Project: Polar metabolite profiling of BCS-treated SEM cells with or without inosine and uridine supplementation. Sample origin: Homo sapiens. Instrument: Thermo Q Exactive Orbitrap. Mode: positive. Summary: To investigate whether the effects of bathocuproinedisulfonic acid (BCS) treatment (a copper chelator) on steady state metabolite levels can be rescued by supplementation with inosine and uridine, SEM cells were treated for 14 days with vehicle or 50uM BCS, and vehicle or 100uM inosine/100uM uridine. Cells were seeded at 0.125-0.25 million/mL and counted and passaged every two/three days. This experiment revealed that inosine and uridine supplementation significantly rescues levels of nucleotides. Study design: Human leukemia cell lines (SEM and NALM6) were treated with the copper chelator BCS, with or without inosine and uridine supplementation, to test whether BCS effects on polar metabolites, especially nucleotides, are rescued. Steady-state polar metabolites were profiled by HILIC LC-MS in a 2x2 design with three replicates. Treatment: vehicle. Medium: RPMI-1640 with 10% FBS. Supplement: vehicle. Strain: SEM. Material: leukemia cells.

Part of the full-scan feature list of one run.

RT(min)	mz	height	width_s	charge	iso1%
5.18	203.103	1.5e6	25	1	8
5.37	102.055	1.2e7	12	-	-
5.45	102.055	1.7e7	5	-	-
5.45	120.065	1.6e7	23	-	-
5.45	130.159	1.1e7	66	1	9
5.45	516.038	8.9e5	40	1	25
5.53	102.055	1.9e7	10	-	-
5.55	185.092	1.8e6	9	1	7
5.66	102.055	1.8e7	14	-	-
5.70	160.133	3.4e6	35	1	10
5.70	178.123	2.3e6	39	1	12
5.72	192.050	7.1e6	21	1	6
5.74	122.084	1.6e6	5	-	-
5.82	118.086	1.0e7	29	-	-
5.82	222.097	7.9e6	30	1	9
5.82	72.081	1.2e6	22	-	-
5.83	124.100	5.9e6	17	-	-
5.83	77.091	1.9e6	23	-	-
6.01	102.128	2.2e6	15	1	6
6.01	116.066	1.0e6	10	-	-
6.03	117.074	8.1e6	31	-	-
6.03	70.065	3.7e6	31	1	7
6.05	116.070	1.3e8	32	1	0
6.05	122.084	1.6e7	30	-	-
6.05	75.076	8.8e5	31	-	-
6.08	418.960	1.3e7	45	1	16
6.08	814.932	6.3e6	72	1	34
6.10	158.154	2.1e6	12	1	8
6.10	434.935	1.9e6	46	1	16
6.10	230.186	1.4e6	9	1	12
6.10	116.066	1.1e6	18	-	-
6.16	88.112	9.8e5	33	-	-
6.18	367.004	1.7e6	7	1	19
6.18	176.128	1.5e6	8	-	-
6.18	130.050	1.0e6	12	-	-
6.20	139.050	2.7e6	7	1	7
6.20	275.087	1.9e6	8	1	9
6.20	257.076	1.3e6	9	1	14
6.20	282.083	1.2e6	7	1	13
6.20	155.010	1.0e6	7	-	-
6.20	261.144	9.5e5	8	1	12
6.20	202.071	8.9e5	12	-	-
6.22	206.102	2.0e6	8	1	9
6.22	463.088	1.1e6	9	1	19
6.24	442.099	1.9e6	14	1	16
6.26	390.119	1.3e6	14	1	15
6.28	322.076	1.6e6	15	1	12
6.30	128.070	1.7e6	8	-	-
6.30	279.070	1.6e6	23	1	15
6.30	289.072	1.0e6	24	-	-
6.32	245.065	2.9e7	20	1	11
6.32	378.139	8.3e6	15	1	17
6.32	170.092	1.2e6	13	-	-
6.33	263.076	8.9e7	21	1	11
6.33	136.076	5.9e6	15	1	8
6.33	165.055	5.8e6	15	1	9
6.33	115.039	4.5e6	21	1	6
6.33	188.101	1.7e6	16	-	-
6.33	197.044	1.2e6	24	-	-
6.35	192.108	2.2e7	16	-	-
6.35	182.081	2.1e7	16	1	10
6.35	145.099	5.0e6	17	-	-
6.35	285.057	3.9e6	27	-	-
6.35	444.149	2.5e6	14	1	19
6.35	454.177	2.4e6	14	-	-
6.35	261.060	2.0e6	27	1	13
6.35	382.134	1.9e6	27	1	17
6.35	128.071	1.8e6	14	1	8
6.35	123.044	1.8e6	16	1	11
6.35	191.105	1.5e6	16	-	-
6.37	174.085	5.0e6	17	-	-
6.37	461.358	9.6e5	102	-	-
6.39	262.092	9.4e5	24	1	29
6.39	127.076	9.2e5	16	-	-
6.39	185.092	9.1e5	5	-	-
6.43	132.102	1.5e6	66	-	-
6.43	227.055	1.3e6	25	-	-
6.45	225.072	7.3e6	22	1	8
6.45	190.035	7.3e6	22	1	7
6.45	399.145	8.9e5	16	-	-
6.47	162.112	1.2e7	25	1	8
6.47	144.029	1.9e6	23	1	6
6.49	208.045	4.7e6	22	1	8
6.49	146.117	3.2e6	30	1	8
6.51	327.103	1.1e6	23	-	-
6.53	230.027	5.1e6	24	1	7
6.57	307.065	3.8e6	20	1	13
6.57	289.055	1.3e6	21	1	15
6.60	249.108	1.1e6	15	-	-
6.66	175.108	2.6e6	17	1	8
6.66	234.097	1.1e6	53	1	10
6.72	166.053	3.4e6	7	1	6
6.78	166.053	3.8e6	10	1	5
6.80	172.067	2.0e6	17	-	-
6.82	204.087	1.1e6	17	-	-
6.89	269.039	1.8e6	13	1	7
6.91	247.057	6.7e6	14	1	7
6.91	252.107	1.2e6	47	1	10
6.91	185.056	9.9e5	17	-	-
6.93	203.066	2.5e6	20	1	8
6.97	294.081	8.9e5	63	-	-
6.99	323.012	3.5e6	15	1	8
6.99	319.005	2.5e6	14	1	11
6.99	250.092	1.9e6	37	-	-
6.99	171.113	1.1e6	110	-	-
7.01	122.081	4.7e7	17	1	5
7.01	120.065	6.1e6	10	-	-
7.01	104.070	3.9e6	23	1	5
7.01	236.076	1.1e6	13	1	10
7.07	192.050	3.8e7	23	1	7
7.07	293.097	2.5e6	22	1	11
7.24	122.084	1.7e6	43	-	-
7.26	257.076	9.3e5	29	-	-
7.32	144.982	1.7e6	23	-	-
7.32	214.032	1.1e6	38	-	-
7.38	120.065	5.2e6	13	-	-
7.38	219.097	1.4e6	22	1	9
7.40	130.159	2.8e6	42	-	-
7.47	74.096	1.5e6	31	1	10
7.49	441.162	2.1e7	13	1	21
7.51	130.159	3.1e6	28	-	-
7.53	104.107	2.1e6	10	-	-
7.55	280.091	1.5e6	13	-	-
7.55	411.120	1.0e6	10	-	-
7.57	86.060	8.0e6	8	1	5
7.57	102.055	5.8e6	10	-	-
7.57	412.116	4.0e6	10	1	16
7.57	259.107	9.9e5	20	-	-
7.59	258.110	3.0e8	20	1	9
7.59	74.096	1.7e6	29	-	-
7.59	125.000	1.6e6	17	-	-
7.59	666.131	1.4e6	14	1	25
7.59	133.063	1.3e6	17	-	-
7.61	122.081	4.6e6	22	-	-
7.63	132.066	2.9e8	20	1	6
7.63	132.076	4.7e7	15	1	5
7.63	130.050	4.3e6	9	-	-
7.63	104.107	2.7e6	11	-	-
7.63	362.083	1.9e6	15	1	12
7.63	258.095	1.8e6	22	-	-
7.65	125.076	7.7e6	9	-	-
7.65	233.076	4.3e6	14	-	-
7.65	114.055	2.2e6	20	1	10
7.65	258.121	1.5e6	17	-	-
7.68	133.069	1.6e7	5	1	2
7.68	116.070	1.1e7	10	-	-
7.68	499.056	2.3e6	14	-	-
7.68	497.059	1.7e6	15	-	-
7.68	132.025	1.4e6	16	-	-
7.68	393.049	1.3e6	16	-	-
7.68	215.066	1.1e6	14	-	-
7.68	283.049	9.5e5	15	-	-
7.68	287.043	9.3e5	15	-	-
7.68	132.058	8.8e5	14	-	-
7.70	333.086	2.0e7	25	-	-
7.70	711.068	6.8e6	16	1	11
7.70	102.055	6.3e6	7	1	7
7.70	338.341	5.5e6	18	1	25
7.70	717.059	3.8e6	16	1	8
7.70	709.071	3.7e6	15	1	9
7.70	446.053	3.2e6	15	-	-
7.70	190.034	2.1e6	18	-	-
7.70	184.073	1.4e6	26	-	-
7.70	442.059	1.2e6	15	-	-
7.70	393.102	1.2e6	14	-	-
7.72	90.055	1.1e7	8	-	-
7.72	713.065	8.2e6	14	1	9
7.72	338.049	5.3e6	14	-	-
7.72	340.046	4.4e6	15	-	-
7.72	336.052	2.4e6	16	-	-
7.72	448.050	2.2e6	14	-	-
7.72	501.053	1.6e6	15	-	-
7.72	177.043	1.6e6	15	-	-
7.72	261.060	1.5e6	14	1	10
7.72	347.058	1.2e6	23	-	-
7.72	147.029	1.0e6	9	-	-
7.72	342.102	9.6e5	17	-	-
7.72	450.047	9.4e5	15	-	-
7.74	210.061	4.1e6	14	1	8
7.74	189.037	3.2e6	9	-	-
7.74	444.056	3.0e6	14	-	-
7.74	177.039	2.9e6	9	1	7
7.74	129.066	2.5e6	18	1	9
7.74	74.060	2.5e6	20	-	-
7.74	149.044	2.1e6	7	-	-
7.74	209.077	2.0e6	20	1	13
7.74	355.068	1.8e6	22	-	-
7.74	122.096	1.6e6	104	-	-
7.74	342.043	1.6e6	15	-	-
7.74	314.107	1.6e6	13	-	-
7.74	391.052	1.5e6	14	-	-
7.74	285.046	1.4e6	15	-	-
7.74	132.107	1.1e6	10	-	-
7.74	129.018	1.1e6	13	-	-
7.74	184.082	8.9e5	8	-	-
7.76	120.065	2.8e7	20	1	4
7.76	174.040	1.6e7	18	1	7
7.76	203.066	1.0e7	13	1	8
7.76	125.076	9.7e6	9	-	-
7.76	102.055	6.4e6	7	-	-
7.76	232.042	3.1e6	22	1	7
7.76	334.089	2.2e6	25	1	13
7.76	319.063	1.9e6	18	-	-
7.76	307.065	1.8e6	18	-	-
7.76	156.029	1.5e6	17	-	-
7.76	296.097	1.4e6	14	-	-
7.76	107.065	1.4e6	17	-	-
7.76	141.018	9.1e5	11	-	-
7.78	212.095	2.4e7	23	1	7
7.78	90.055	1.4e7	9	1	3
7.78	116.071	1.1e7	6	-	-
7.78	336.089	3.6e6	28	-	-
7.78	332.561	3.2e6	9	2	29
7.78	185.056	1.9e6	14	-	-
7.78	146.045	1.6e6	15	-	-
7.78	225.071	1.6e6	18	-	-
7.78	208.045	1.5e6	20	-	-
7.78	410.073	1.3e6	22	1	18
7.78	78.067	1.1e6	17	-	-
7.78	123.055	1.0e6	21	-	-
7.78	280.102	9.9e5	18	-	-
7.80	118.086	7.3e6	28	-	-
7.80	94.062	4.6e6	9	-	-
7.80	185.092	1.9e6	5	-	-
7.80	249.108	1.9e6	17	1	8
7.80	165.087	1.6e6	5	-	-
7.80	191.066	1.0e6	17	-	-
7.80	296.131	9.7e5	115	-	-
7.80	354.336	9.3e5	5	-	-
7.80	247.092	9.1e5	5	-	-
7.82	348.070	4.8e6	13	1	11
7.82	148.060	4.0e6	18	-	-
7.84	170.058	3.9e7	14	1	4
7.84	248.035	1.1e6	12	-	-
7.84	335.081	9.0e5	24	-	-
7.89	104.107	3.8e6	10	-	-
7.89	146.092	9.7e5	16	-	-
7.93	101.071	2.1e6	5	-	-
7.95	664.115	6.9e6	16	1	25
7.99	171.076	4.9e6	7	-	-
8.01	104.107	4.9e6	15	-	-
8.01	147.069	1.2e6	14	-	-
8.03	169.058	2.1e6	8	-	-
8.03	437.092	1.5e6	20	1	18
8.07	84.044	1.8e7	5	-	-
8.07	130.045	2.3e6	11	-	-
8.07	147.082	2.1e6	23	-	-
8.09	148.073	2.7e6	20	-	-
8.09	130.044	1.3e6	13	-	-
8.11	147.076	3.2e8	21	1	6
8.11	101.071	5.9e6	10	1	5
8.12	130.050	3.5e8	22	1	6
8.12	84.044	1.7e7	7	1	5
8.12	171.076	8.7e6	18	1	8
8.12	148.004	1.1e6	18	-	-
8.14	126.022	4.4e7	11	1	2
8.14	110.027	3.3e6	14	-	-
8.14	144.982	2.4e6	24	-	-
8.14	251.036	2.0e6	10	-	-
8.14	131.047	1.4e6	15	1	12
8.14	147.028	1.2e6	8	-	-
8.16	147.071	1.5e6	11	-	-
8.16	773.075	9.0e5	9	1	17
8.18	101.071	5.4e6	13	-	-
8.18	146.980	9.9e5	22	-	-
8.20	141.018	5.2e6	7	-	-
8.24	131.053	1.5e7	9	-	-
8.24	147.081	1.8e6	20	-	-
8.26	129.018	3.8e6	18	-	-
8.28	192.050	5.9e6	19	1	7
8.28	336.089	3.7e6	21	-	-
8.28	102.055	2.4e6	10	-	-
8.28	368.081	2.2e6	16	-	-
8.28	394.078	1.3e6	17	-	-
8.28	255.016	1.0e6	15	-	-
8.30	360.060	3.1e6	19	-	-
8.30	90.055	3.0e6	9	-	-
8.32	177.039	2.8e7	17	1	6
8.32	333.086	1.9e7	21	1	12
8.32	361.056	1.2e7	19	1	13
8.32	383.038	8.6e6	17	1	14
8.32	141.018	7.0e6	11	1	6
8.32	233.076	6.4e6	16	1	8
8.32	378.083	4.3e6	19	1	16
8.32	194.066	3.0e6	17	1	7
8.32	210.061	1.6e6	18	-	-
8.32	276.071	1.4e6	18	1	15
8.32	377.086	1.1e6	22	-	-
8.32	190.071	1.1e6	11	-	-
8.33	199.021	5.0e6	15	1	9
8.33	95.013	3.1e6	13	-	-
8.33	232.042	1.8e6	18	-	-
8.33	191.066	1.7e6	15	-	-
8.33	399.012	1.0e6	18	1	22
8.35	382.042	2.3e6	17	-	-
8.35	276.998	1.1e6	15	-	-
8.37	263.087	3.8e6	10	1	9
8.37	393.102	9.3e5	16	-	-
8.39	133.061	5.5e7	14	1	5
8.39	132.065	6.5e6	13	1	5
8.39	87.055	4.9e6	11	-	-
8.39	104.070	2.9e6	19	-	-
8.39	116.034	2.5e6	14	-	-
8.41	185.070	1.7e6	6	-	-
8.41	493.110	1.2e6	9	1	19
8.43	252.107	9.2e5	11	-	-
8.43	156.042	8.9e5	16	-	-
8.45	125.000	3.7e6	22	-	-
8.45	148.054	2.2e6	6	-	-
8.45	508.110	1.4e6	18	1	17
8.45	184.087	1.1e6	6	-	-
8.45	86.096	9.1e5	8	-	-
8.47	136.064	2.1e6	5	-	-
8.47	148.051	1.1e6	9	-	-
8.49	184.073	6.6e8	26	1	5
8.51	131.053	1.3e7	10	-	-
8.51	98.984	1.3e6	22	-	-
8.51	85.028	1.1e6	13	-	-
8.53	148.060	5.0e8	14	1	6
8.53	102.055	2.8e7	14	1	4
8.53	367.138	2.1e7	9	1	10
8.53	154.074	7.6e6	14	-	-
8.53	206.055	4.6e6	14	1	7
8.53	136.064	2.4e6	9	-	-
8.53	184.141	2.0e6	14	-	-
8.53	185.071	2.0e6	22	-	-
8.53	130.090	9.8e5	15	-	-
8.54	84.044	3.6e7	9	1	5
8.54	149.057	2.1e6	13	-	-
8.54	130.011	1.1e6	17	-	-
8.56	131.053	1.3e7	7	-	-
8.56	131.034	2.4e6	14	-	-
8.56	148.107	1.2e6	9	-	-
8.60	216.063	2.8e6	14	1	10
8.60	130.046	1.0e6	10	-	-
8.62	106.050	5.2e6	6	1	5
8.62	184.066	3.7e6	26	-	-
8.62	184.138	1.5e6	10	-	-
8.64	76.039	1.6e6	15	-	-
8.66	399.144	4.3e6	25	1	17
8.66	688.133	2.9e6	15	-	-
8.68	118.086	3.4e6	9	-	-
8.70	110.057	1.4e6	15	-	-
8.72	162.076	2.2e6	25	-	-
8.72	88.039	1.0e6	26	-	-
8.74	106.050	5.3e6	8	-	-
8.75	176.103	3.2e6	14	1	9
8.75	306.075	2.5e6	14	1	11
8.75	527.051	1.8e6	20	1	25
8.77	505.069	7.7e7	15	1	20
8.77	508.073	1.7e7	15	1	16
8.77	159.076	2.8e6	14	1	8
8.77	184.066	2.4e6	16	-	-
8.79	118.086	4.7e6	7	-	-
8.79	98.984	1.0e6	14	-	-
8.81	102.055	5.6e6	17	-	-
8.81	263.087	4.8e6	18	1	11
8.81	134.045	4.7e6	15	1	5
8.81	184.085	8.9e5	48	-	-
8.83	184.082	2.0e6	15	-	-
8.83	139.055	1.8e6	20	-	-
8.83	173.021	1.5e6	15	-	-
8.83	100.112	1.1e6	130	-	-
8.87	437.092	9.3e5	25	1	20
8.89	184.082	1.7e6	38	-	-
8.89	410.073	1.3e6	29	1	18
8.91	184.065	2.1e6	33	-	-
8.93	84.044	8.1e6	24	-	-
8.93	118.086	5.3e6	8	-	-
8.93	133.061	3.8e6	16	-	-
8.93	419.081	1.7e6	16	1	20
8.95	166.071	4.7e6	6	-	-
8.95	459.074	1.1e6	15	1	20
8.97	148.060	8.2e7	9	-	-
8.97	250.092	2.0e6	17	1	10
8.97	106.050	1.5e6	28	-	-
9.00	184.067	1.7e6	21	-	-
9.02	245.113	1.3e6	15	1	10
9.06	262.050	5.9e6	39	-	-
9.06	428.036	3.2e6	28	-	-
9.10	608.088	5.1e6	16	1	20
9.12	184.139	8.9e5	18	-	-
9.16	204.086	2.7e6	17	1	9
9.16	138.055	1.1e6	18	-	-
9.22	166.071	2.1e7	21	1	6
9.23	100.112	9.2e5	39	-	-
9.25	130.159	2.3e6	31	-	-
9.25	365.105	1.3e6	21	1	17
9.25	191.066	9.7e5	25	-	-
9.27	338.341	2.6e6	197	-	-
9.27	131.118	1.1e6	61	-	-
9.31	224.076	9.3e5	36	1	11
9.33	293.097	1.3e7	17	1	11
9.33	275.087	2.2e6	21	1	11
9.35	174.040	3.9e6	24	1	7
9.35	360.113	1.9e6	28	1	14
9.37	210.061	1.3e7	20	1	7
9.37	192.050	1.2e7	20	1	7
9.37	365.068	3.2e6	29	-	-
9.37	130.159	2.2e6	185	-	-
